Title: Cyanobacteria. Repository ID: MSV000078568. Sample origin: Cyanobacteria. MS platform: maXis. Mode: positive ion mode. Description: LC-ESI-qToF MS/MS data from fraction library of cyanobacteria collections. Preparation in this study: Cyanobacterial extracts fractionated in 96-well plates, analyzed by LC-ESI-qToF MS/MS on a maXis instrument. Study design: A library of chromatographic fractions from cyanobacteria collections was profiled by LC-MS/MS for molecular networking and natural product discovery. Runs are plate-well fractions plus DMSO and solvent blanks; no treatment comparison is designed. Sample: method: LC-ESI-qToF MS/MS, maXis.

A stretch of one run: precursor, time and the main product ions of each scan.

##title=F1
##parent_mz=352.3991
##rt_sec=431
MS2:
98.0579;0.408
111.1140;0.206
112.1210;0.269
116.0693;1.000
127.1109;0.215
137.1336;0.332
154.1400;0.305
157.1014;0.224
209.1434;0.229
219.2089;0.305
266.0771;0.247
269.7216;0.242
322.0928;0.242
331.2959;0.372
332.3221;0.260
334.3129;0.202
350.1445;0.211
350.1839;0.202
$$$$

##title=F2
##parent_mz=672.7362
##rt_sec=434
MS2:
158.9749;0.071
172.9765;0.040
277.1708;0.038
284.9837;0.051
316.1632;0.039
321.2408;0.218
322.2433;0.068
323.2506;0.039
355.9168;0.039
374.2650;1.000
375.2665;0.237
398.9031;0.043
450.8151;0.052
471.1848;0.063
514.9212;0.045
552.8141;0.039
597.0936;0.052
670.9307;0.042
$$$$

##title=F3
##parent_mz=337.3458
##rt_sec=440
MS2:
110.0329;0.113
121.0615;0.066
149.0913;0.096
179.1036;0.056
193.1185;0.079
194.1256;0.136
208.1427;0.060
222.1569;0.328
223.1618;0.105
237.1470;0.139
251.1603;0.074
263.1592;1.000
264.1640;0.135
277.2126;0.060
319.2208;0.332
320.2273;0.089
335.2138;0.161
335.2518;0.058
$$$$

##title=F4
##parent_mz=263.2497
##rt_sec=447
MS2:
137.0785;0.800
149.1325;0.764
159.1203;0.836
195.0613;0.800
198.1192;0.927
199.1091;0.727
211.0562;0.727
219.1339;1.000
226.0479;0.818
243.2020;0.764
261.1273;0.909
261.2253;0.745
$$$$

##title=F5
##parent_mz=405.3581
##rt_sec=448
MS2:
162.1021;0.063
181.0891;0.073
193.1168;0.062
221.1474;0.055
223.1404;0.054
237.1394;0.054
246.1620;0.062
263.1581;0.409
264.1640;0.065
296.2572;0.089
336.9486;0.061
337.1130;0.073
337.2325;1.000
337.3120;0.054
338.2375;0.249
339.2388;0.123
359.2141;0.352
360.2151;0.118
$$$$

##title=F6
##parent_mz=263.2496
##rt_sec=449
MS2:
121.0999;0.213
134.9667;0.222
173.0900;0.265
176.0979;0.278
182.1806;0.200
209.0577;0.200
209.1267;0.196
215.1257;0.200
216.0841;0.209
217.0757;0.287
218.0894;0.217
219.8473;0.265
239.0954;0.222
241.1428;0.243
242.1295;0.213
253.0721;0.274
255.0925;0.248
261.1309;1.000
$$$$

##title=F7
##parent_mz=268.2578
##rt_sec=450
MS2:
140.9734;0.637
155.1036;0.539
175.1462;0.490
181.0560;0.529
200.1187;0.578
209.1041;0.461
211.0672;0.696
223.1348;0.510
223.2104;0.549
227.1266;0.686
228.1390;0.559
229.0733;1.000
240.1030;0.490
245.1582;0.510
249.1185;0.520
251.2029;0.520
254.1553;0.598
255.1565;0.480
$$$$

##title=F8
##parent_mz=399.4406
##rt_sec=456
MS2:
135.0083;0.293
159.1164;0.400
186.1122;0.333
227.0994;0.280
244.8776;0.300
267.1270;0.307
296.1399;0.347
307.8619;0.287
313.1284;0.460
319.2205;1.000
326.1304;0.280
341.1882;0.360
343.3454;0.387
351.9827;0.327
379.7743;0.327
385.7227;0.440
397.1812;0.287
397.7422;0.293
$$$$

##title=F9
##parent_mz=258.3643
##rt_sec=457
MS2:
74.0185;0.474
141.0489;0.487
145.1022;0.616
158.0915;0.564
171.0698;0.641
175.0618;0.564
175.7866;0.859
178.0601;0.538
179.9637;0.744
189.1580;0.692
203.1730;0.526
213.0674;0.513
219.0251;0.551
234.1005;0.616
239.0956;0.500
243.7456;0.705
256.2572;0.577
256.3018;1.000
$$$$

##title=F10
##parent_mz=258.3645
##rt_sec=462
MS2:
123.9656;1.000
124.9957;0.494
127.1607;0.481
127.8865;0.721
175.1460;0.798
179.0732;0.684
180.1345;0.557
183.0627;0.468
187.1288;0.684
188.9816;0.582
203.1418;0.633
229.1641;0.620
236.9404;0.519
245.1050;0.481
245.1268;0.696
248.0954;0.557
256.2625;0.481
256.3018;0.557
$$$$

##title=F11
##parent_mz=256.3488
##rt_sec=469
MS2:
108.9896;0.716
121.0996;0.683
127.1087;0.700
143.9725;1.000
151.1877;0.666
158.1085;0.633
158.1586;0.866
158.9629;0.800
163.1497;0.750
168.8150;0.683
178.9874;0.700
197.0167;0.750
197.1480;0.633
215.1530;0.933
223.0953;0.833
231.0016;0.766
244.0804;0.716
254.2440;0.716
$$$$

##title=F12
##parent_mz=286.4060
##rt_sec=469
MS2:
127.0325;0.736
130.8828;0.849
159.1335;0.755
186.0845;0.944
205.0230;0.661
211.1164;0.793
213.2265;0.812
224.1665;0.830
234.2246;0.925
239.1009;1.000
246.1178;0.774
257.2448;0.679
269.1921;0.925
284.2977;0.717
$$$$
